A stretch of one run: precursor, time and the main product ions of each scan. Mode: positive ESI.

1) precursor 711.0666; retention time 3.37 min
336.0474 41
338.0493 66
340.0521 16
389.0596 32
391.0494 100
392.0504 8
393.0416 27
442.0589 8
444.0555 41
446.0417 22

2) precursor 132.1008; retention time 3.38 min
69.0696 100

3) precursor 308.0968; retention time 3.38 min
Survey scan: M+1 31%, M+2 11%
122.9894 100
123.0019 33
167.0139 33
176.9961 33
194.0179 33
218.0592 33

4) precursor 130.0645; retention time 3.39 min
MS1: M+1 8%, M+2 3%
56.0467 33
70.0693 33
77.0442 100
103.0518 100
103.0617 67
130.0669 100

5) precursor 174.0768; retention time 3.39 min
86.0935 9
93.0450 9
120.0540 6
130.0397 9
132.0569 9
147.0652 11
157.0464 11
159.0498 9
159.0569 6
174.0805 100

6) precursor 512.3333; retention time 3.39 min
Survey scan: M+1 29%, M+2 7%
45.0314 5
104.1058 100
132.0747 5
159.0835 5
184.0723 91
258.1171 5
329.2556 5
494.2993 11
494.3336 22
494.3586 5

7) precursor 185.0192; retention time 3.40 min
56.0467 25
82.0608 25
84.0792 25
87.0637 25
97.0672 50
97.0727 25
110.0864 25
113.9742 25
123.0907 25
141.0978 100

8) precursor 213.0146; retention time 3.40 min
55.0539 100
123.9747 50

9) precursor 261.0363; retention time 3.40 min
144.0762 50
146.0547 100
158.0801 50
160.0758 50
172.1134 50
188.0689 50

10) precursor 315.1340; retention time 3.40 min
80.9494 67
227.0965 33
227.1282 100
240.0758 33
240.0888 33
255.1030 67

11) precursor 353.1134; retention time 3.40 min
70.0646 50
114.0312 50
115.0433 50
121.0862 50
160.0331 50
160.0420 100
161.0284 50
161.0480 100
217.0642 100
218.0757 100

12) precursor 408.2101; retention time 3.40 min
120.0678 50
120.0786 100

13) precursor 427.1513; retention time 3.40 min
80.9431 20
91.0470 20
114.0357 40
116.0690 40
160.0366 100
176.0626 40
184.0685 20
217.0663 100
250.1003 60
335.1026 40

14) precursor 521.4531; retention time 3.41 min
121.0986 25
123.1126 25
184.0704 50
367.1584 25
521.4524 100

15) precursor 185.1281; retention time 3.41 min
45.0342 50
55.0507 50
58.0612 50
97.0727 100
105.1118 100
123.0891 50
124.9985 50
141.0977 100
155.9845 50

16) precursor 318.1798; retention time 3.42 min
86.0908 50
144.0795 100
159.0922 100
159.0975 50
168.0796 50
184.0741 50
186.0814 50

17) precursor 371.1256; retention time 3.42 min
73.0456 100
111.0453 100
121.0692 100
129.0528 100
136.0592 100

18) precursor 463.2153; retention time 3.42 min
148.0808 50
244.0854 100
244.1118 50
341.0086 50
342.0136 50
379.1586 100
379.1805 50

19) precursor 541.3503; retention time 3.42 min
541.1347 50
541.3799 100

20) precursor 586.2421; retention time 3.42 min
195.0782 50
326.1418 50
586.2356 100

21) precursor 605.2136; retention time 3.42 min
57.0718 50
67.0547 50
69.0672 50
81.0620 50
83.0874 100
95.0824 100
97.1004 50
110.1040 50
133.0632 50
135.1085 50

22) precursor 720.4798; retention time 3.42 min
184.0703 50
368.7026 50
398.0355 50
535.4976 50
535.5171 100
602.5669 50
605.5439 100
605.5647 50

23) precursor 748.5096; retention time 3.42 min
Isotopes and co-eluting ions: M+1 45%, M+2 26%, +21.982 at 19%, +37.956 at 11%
184.0665 33
549.4629 33
563.4779 33
563.4912 100
569.2802 33

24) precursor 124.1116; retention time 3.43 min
42.0361 100
42.0407 33
78.0316 33
79.0578 33
83.0605 33

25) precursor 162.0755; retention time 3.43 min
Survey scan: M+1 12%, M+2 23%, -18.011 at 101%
58.0612 100
58.9911 50
65.0380 50
107.0526 50
107.0628 50
134.0668 50
162.0785 100

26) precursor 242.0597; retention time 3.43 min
84.0534 25
95.0577 100
110.0672 25
129.1039 25

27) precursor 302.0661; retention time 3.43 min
70.0658 50
153.0639 50
170.0969 100

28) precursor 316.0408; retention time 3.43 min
74.0205 50
112.0337 50
134.0652 100
241.0892 50
241.1044 50
253.0847 50
258.0696 50

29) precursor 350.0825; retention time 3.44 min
120.0770 100
136.0592 100

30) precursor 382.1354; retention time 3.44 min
319.0924 100

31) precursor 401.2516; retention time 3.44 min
84.0766 100
170.0951 100

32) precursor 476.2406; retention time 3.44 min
133.0891 50
177.0371 100
179.0471 100
184.0723 100

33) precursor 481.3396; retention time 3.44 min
86.0960 25
124.9922 25
156.0705 25
184.0646 100
184.0761 75
463.0939 50
463.1423 50

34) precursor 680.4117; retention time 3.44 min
96.9191 16
184.0704 16
184.0761 31
185.0784 16
267.2632 16
328.7457 16
341.2968 16
495.4119 100
495.4494 47
662.4133 31

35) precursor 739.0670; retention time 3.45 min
739.0920 100
739.2257 100

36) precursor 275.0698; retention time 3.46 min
98.9172 100
102.0300 100
111.0438 100
229.0635 100

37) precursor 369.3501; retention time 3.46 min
137.1332 100
263.0619 100

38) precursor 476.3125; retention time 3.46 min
80.9468 100
89.0574 100

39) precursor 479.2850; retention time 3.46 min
86.0973 100
203.1319 100
249.1475 100
249.1786 100

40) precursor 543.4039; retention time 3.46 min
137.0361 100
525.4159 100
543.4054 100

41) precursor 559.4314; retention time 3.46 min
137.0460 33
157.1044 33
159.0301 100
291.0651 33
517.1480 33
559.4387 67

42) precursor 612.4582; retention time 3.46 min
104.1028 100
184.0683 50
357.0824 100

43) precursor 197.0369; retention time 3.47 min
57.0696 67
80.9468 100
108.0362 33

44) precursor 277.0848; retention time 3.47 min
70.0269 17
80.0479 34
84.0404 17
97.0131 34
97.0214 17
114.0341 34
116.0204 34
142.0272 84
142.0389 100
200.0354 34

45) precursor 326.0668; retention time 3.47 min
88.0154 50
116.0477 50
148.0225 100
154.0808 50
154.0947 50
251.0542 50

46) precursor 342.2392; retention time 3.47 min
70.0657 50
71.0347 100
73.0312 100
74.0664 50
74.0930 50
88.0642 50
90.0627 100
90.0680 50
137.0427 50
229.1528 50

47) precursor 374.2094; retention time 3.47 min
86.0073 33
86.0947 33
99.0234 33
137.0394 67
137.0509 100
138.0447 100
196.1668 67
196.1806 100
226.1759 67
271.1896 67

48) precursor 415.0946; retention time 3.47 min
69.0321 20
70.0634 20
86.0973 20
119.0919 40
119.0996 20
136.0607 20
137.0410 100
137.0493 60
262.0395 20
302.1413 60

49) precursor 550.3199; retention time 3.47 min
70.0716 50
88.0576 50
137.0377 50
177.0501 100
230.0407 50
230.0556 50
239.2401 100
336.0572 100
391.0599 100
495.0612 100

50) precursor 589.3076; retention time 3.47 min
135.1215 100
137.0427 100
550.4676 100

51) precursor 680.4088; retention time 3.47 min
184.0702 26
396.1310 13
495.3614 13
495.4115 100
495.4302 64
680.4142 13

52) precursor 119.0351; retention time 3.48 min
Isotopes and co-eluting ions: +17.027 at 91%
65.0153 100

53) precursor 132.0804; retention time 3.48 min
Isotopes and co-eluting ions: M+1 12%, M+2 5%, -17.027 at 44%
77.0355 20
79.0527 20
89.0361 20
90.0400 40
91.0496 40
105.0656 20
117.0550 100

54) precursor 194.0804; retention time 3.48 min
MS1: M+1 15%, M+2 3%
76.0373 5
91.0522 100

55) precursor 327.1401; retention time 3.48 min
42.0324 8
59.0580 100
137.0476 5

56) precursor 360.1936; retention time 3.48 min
60.0829 33
85.0262 33
97.0145 33
182.1364 33
182.1535 100
205.0852 33
211.1709 33
223.1115 67
240.1364 67
257.1829 67

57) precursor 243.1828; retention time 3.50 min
60.0807 4
104.1057 100

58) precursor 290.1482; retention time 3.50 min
172.1059 100
172.1133 50
188.1111 50
244.1029 50

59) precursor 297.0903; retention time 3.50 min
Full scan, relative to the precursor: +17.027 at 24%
116.0114 25
119.0398 25
123.0205 25
135.0562 25
136.0673 25
148.0739 25
151.0210 100
194.0549 25
194.0647 25

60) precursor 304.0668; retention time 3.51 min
182.9490 50
226.9883 100
286.0666 100

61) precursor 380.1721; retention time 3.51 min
151.0486 5
230.1196 9
380.1688 100

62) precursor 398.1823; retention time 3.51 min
116.0871 100
207.0683 100
248.1327 100
380.1716 100

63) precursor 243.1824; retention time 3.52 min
60.0786 3
104.1072 100

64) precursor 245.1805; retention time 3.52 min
60.0797 4
104.1043 100

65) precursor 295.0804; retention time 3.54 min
116.0160 4
119.0415 4
130.1054 4
137.0445 100
138.0465 4

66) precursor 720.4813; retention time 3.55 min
184.0704 66
287.0374 7
339.0549 7
340.0467 7
341.0580 10
342.0449 10
342.0605 10
344.0359 7
395.0470 17
720.4913 100

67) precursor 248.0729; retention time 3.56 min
61.0124 50
87.0282 50
89.0442 100
94.0412 50
110.0348 50
119.0368 50
119.0659 50
125.0896 50
132.0472 50
136.0543 50

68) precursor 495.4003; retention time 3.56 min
85.0963 50
104.1000 50
109.1022 100
137.0362 50
155.1135 100
184.0780 50

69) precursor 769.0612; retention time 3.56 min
184.0647 100
341.1541 100
716.0661 100

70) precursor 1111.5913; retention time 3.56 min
765.0649 100
817.0584 100
871.1218 100

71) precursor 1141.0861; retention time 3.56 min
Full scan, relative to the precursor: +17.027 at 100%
1087.3687 100

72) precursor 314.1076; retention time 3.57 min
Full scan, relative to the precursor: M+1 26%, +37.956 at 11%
136.0626 25
137.0462 75
165.0349 25
168.0507 100
182.0628 75
182.0742 50

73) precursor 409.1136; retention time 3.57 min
97.0271 4
137.0446 100
138.0367 4
349.2033 4

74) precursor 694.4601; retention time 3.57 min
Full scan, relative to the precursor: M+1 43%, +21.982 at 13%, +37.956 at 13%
184.0763 100

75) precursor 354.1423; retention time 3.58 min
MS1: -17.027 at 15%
130.0574 50
130.0718 50
132.0812 50
134.0637 50
150.0506 100
150.0609 100
152.0730 100
162.0340 100
207.0787 100
275.1174 100

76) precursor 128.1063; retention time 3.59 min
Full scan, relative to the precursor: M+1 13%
69.0708 100

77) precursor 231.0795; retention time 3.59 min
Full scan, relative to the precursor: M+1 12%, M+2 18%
70.0623 100
85.0057 100
107.0644 100

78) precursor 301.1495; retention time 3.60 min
57.0358 33
70.0576 33
70.0705 33
84.0573 100
98.0569 67
124.0875 100
141.1112 67
151.0989 67
152.0903 67
169.1107 67

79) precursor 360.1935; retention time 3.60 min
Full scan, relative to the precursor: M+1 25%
81.0646 18
137.0413 18
160.0421 18
181.0990 18
182.1557 100
205.0957 18
212.1547 18
223.0972 18
240.1478 54
257.1767 36

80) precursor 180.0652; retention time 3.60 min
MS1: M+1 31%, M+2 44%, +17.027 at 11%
77.0381 86
105.0355 100
108.0788 19

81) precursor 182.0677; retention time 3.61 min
65.0392 33
72.0439 33
91.0564 100
95.0510 33
98.0917 33
105.0399 67
119.0461 67
123.0113 67

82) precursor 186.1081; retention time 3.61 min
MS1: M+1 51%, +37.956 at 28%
80.0505 50
98.0792 50
124.0859 50
154.1386 100

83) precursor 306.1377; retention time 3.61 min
83.0478 33
86.0322 33
100.0681 33
145.0494 33
174.0751 100
186.0721 33
203.0962 33

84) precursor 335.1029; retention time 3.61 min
70.0635 100
172.0343 100
202.0382 100
217.0560 100

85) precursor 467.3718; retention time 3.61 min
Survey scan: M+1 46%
57.0708 33
81.0709 100
109.1023 67
217.0540 33
414.2909 33
414.3109 33
467.3771 33

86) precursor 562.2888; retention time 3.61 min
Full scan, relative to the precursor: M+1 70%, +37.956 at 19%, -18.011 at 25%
86.0935 25
159.1066 25
201.1244 25
276.1509 25
287.1233 25
356.1621 100
356.1886 25
374.1574 25
455.2684 50

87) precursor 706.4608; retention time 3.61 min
184.0724 100
336.0501 25
336.0681 75
389.0486 25
706.4653 75

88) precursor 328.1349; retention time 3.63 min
43.0278 8
60.0558 100
196.0866 8
262.1016 3

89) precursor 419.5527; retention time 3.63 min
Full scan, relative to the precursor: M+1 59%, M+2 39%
60.0547 25
71.0349 100
73.0337 25
177.0430 75
179.0399 75
232.0448 100
285.0367 50
285.0485 50
287.0568 50
338.0574 50

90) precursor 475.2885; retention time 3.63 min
183.1509 100

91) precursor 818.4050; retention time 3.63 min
711.0897 50
712.0417 100
712.0793 100
737.5734 50
790.5943 100
792.5869 50
818.4057 100

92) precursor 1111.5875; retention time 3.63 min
737.5849 50
764.0947 50
765.0660 50
791.5626 50
792.5553 50
792.6107 50
818.0399 50
872.0440 50
872.0771 100

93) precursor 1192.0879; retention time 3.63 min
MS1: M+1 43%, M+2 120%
817.0475 20
819.0370 20
819.0732 20
870.0989 60
871.0815 40
872.0274 40
872.0979 100
872.1228 60
873.0734 40
874.0619 80

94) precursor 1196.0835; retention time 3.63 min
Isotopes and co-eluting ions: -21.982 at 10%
819.0812 50
821.0571 50
823.0474 50
872.0523 50
873.0319 50
874.0577 100
874.0868 100
875.1091 100
876.0822 100
927.0894 100

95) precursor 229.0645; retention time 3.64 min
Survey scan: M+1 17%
126.0328 100
126.0517 50
154.0024 50
183.0670 50

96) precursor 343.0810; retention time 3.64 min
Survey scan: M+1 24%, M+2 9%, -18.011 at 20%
70.0669 50
122.0654 50
137.0362 50
213.0560 100
226.0768 50
227.0646 50
240.2346 100
241.0695 50
251.0700 50
255.0714 100

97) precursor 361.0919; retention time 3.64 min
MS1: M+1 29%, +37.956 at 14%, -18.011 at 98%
70.0658 33
209.0588 67
223.0802 67
227.0688 67
251.0588 67
251.0722 67
255.0579 100
255.0736 67
269.0696 67
297.0751 67

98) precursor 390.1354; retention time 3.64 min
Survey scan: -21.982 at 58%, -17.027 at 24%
91.0577 25
107.0410 50
119.0429 25
137.0510 50
147.0498 25
163.0531 25
167.0555 50
177.0352 25
209.0649 100
299.1058 25

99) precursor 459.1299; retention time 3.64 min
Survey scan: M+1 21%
112.8921 5
136.0592 5
137.0411 100
138.0464 5

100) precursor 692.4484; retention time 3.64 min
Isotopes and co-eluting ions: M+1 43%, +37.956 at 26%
184.0703 100

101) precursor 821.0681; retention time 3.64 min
71.0324 33
391.0408 33
444.0314 33
444.0788 33
446.0383 33
446.0620 33
499.0341 67
499.0592 67
501.0263 67
501.0483 100

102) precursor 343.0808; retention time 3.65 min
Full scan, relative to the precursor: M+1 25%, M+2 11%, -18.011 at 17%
74.0604 33
86.0608 33
213.0498 67
255.0669 67
255.0781 67
297.0654 100
297.0920 67
301.0605 100
301.0751 67
325.0819 67

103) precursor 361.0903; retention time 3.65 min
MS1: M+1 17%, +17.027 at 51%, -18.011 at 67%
209.0568 67
223.0823 67
227.0709 67
251.0655 100
255.0624 100
269.0719 100
279.0655 100
297.0702 67
297.0799 100
301.0702 100

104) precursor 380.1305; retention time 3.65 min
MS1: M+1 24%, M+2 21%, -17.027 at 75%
135.0367 33
216.0963 67
216.1128 33
235.0724 100
253.0779 67
271.0834 100
271.1065 33
297.0702 33
299.0960 67
307.1031 67

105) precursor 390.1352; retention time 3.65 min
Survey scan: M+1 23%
91.0523 31
107.0512 31
119.0475 31
137.0576 41
147.0412 21
167.0555 21
177.0465 21
191.0637 21
209.0629 100
209.0730 21

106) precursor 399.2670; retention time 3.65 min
69.0672 33
85.0043 33
86.0921 33
111.1179 33
136.0641 33
238.2372 33
250.0957 100
296.2522 67
296.2618 67
399.2728 67

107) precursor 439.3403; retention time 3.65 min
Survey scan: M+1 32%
43.0553 33
57.0697 67
71.0419 33
71.0490 33
71.0857 67
83.0848 67
85.1028 33
95.0810 33
99.0374 67
99.0500 100

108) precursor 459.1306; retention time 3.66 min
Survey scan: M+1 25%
137.0444 100

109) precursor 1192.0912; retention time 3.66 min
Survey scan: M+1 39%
819.0397 45
819.0798 75
870.1016 45
872.0218 45
872.0633 59
872.1006 100
874.0521 60
874.0770 45
874.1020 45
927.0536 45

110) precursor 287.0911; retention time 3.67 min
71.0348 33
142.0357 67
155.0558 33
166.0273 33
167.0791 33
184.0399 100
195.0801 67
223.0781 67
241.0848 67
241.0979 67

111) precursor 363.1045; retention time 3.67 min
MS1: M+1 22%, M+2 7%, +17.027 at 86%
70.0634 100
71.0324 100
116.0553 100
177.0502 100
227.0625 100
235.0703 100
253.0958 100

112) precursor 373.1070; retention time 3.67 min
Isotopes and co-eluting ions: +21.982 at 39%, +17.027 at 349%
373.1357 100

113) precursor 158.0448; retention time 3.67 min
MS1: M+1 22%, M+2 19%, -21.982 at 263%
70.0669 100

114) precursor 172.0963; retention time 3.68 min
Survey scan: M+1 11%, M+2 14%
68.0480 100

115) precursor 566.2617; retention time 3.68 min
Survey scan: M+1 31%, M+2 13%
120.0801 76
165.1015 17
228.1310 17
229.1168 25
276.1366 100
321.1314 25
338.1473 25
376.1711 25
376.1848 25
393.2085 25

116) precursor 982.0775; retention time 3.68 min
607.0561 50
634.5461 50
659.0721 50
661.0614 50
662.0843 50
685.5563 50
712.0707 50
713.0835 100
714.0444 100
715.0587 100

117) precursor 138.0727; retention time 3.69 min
54.0409 13
65.0368 19
66.0436 25
79.0316 25
93.0504 46
94.0616 25
95.0714 100
120.0293 25
120.0385 25
138.0745 25

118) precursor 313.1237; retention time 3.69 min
45.0474 24
119.0246 12
137.0444 100
162.0570 12
181.1082 12
240.1105 12
267.0841 12
296.1168 12

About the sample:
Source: Homo sapiens
Acquired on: ABI Sciex 6600 TripleTOF
Study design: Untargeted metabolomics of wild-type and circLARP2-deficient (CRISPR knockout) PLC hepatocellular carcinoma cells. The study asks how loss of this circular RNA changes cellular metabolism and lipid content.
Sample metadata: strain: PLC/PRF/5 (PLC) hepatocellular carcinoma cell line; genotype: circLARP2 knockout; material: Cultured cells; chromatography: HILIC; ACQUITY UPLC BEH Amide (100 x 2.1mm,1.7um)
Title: A Mammalian Conserved Circular RNA CircLARP2 Regulates Hepatocellular Carcinoma Metastasis and Lipid Metabolism (Part 1)
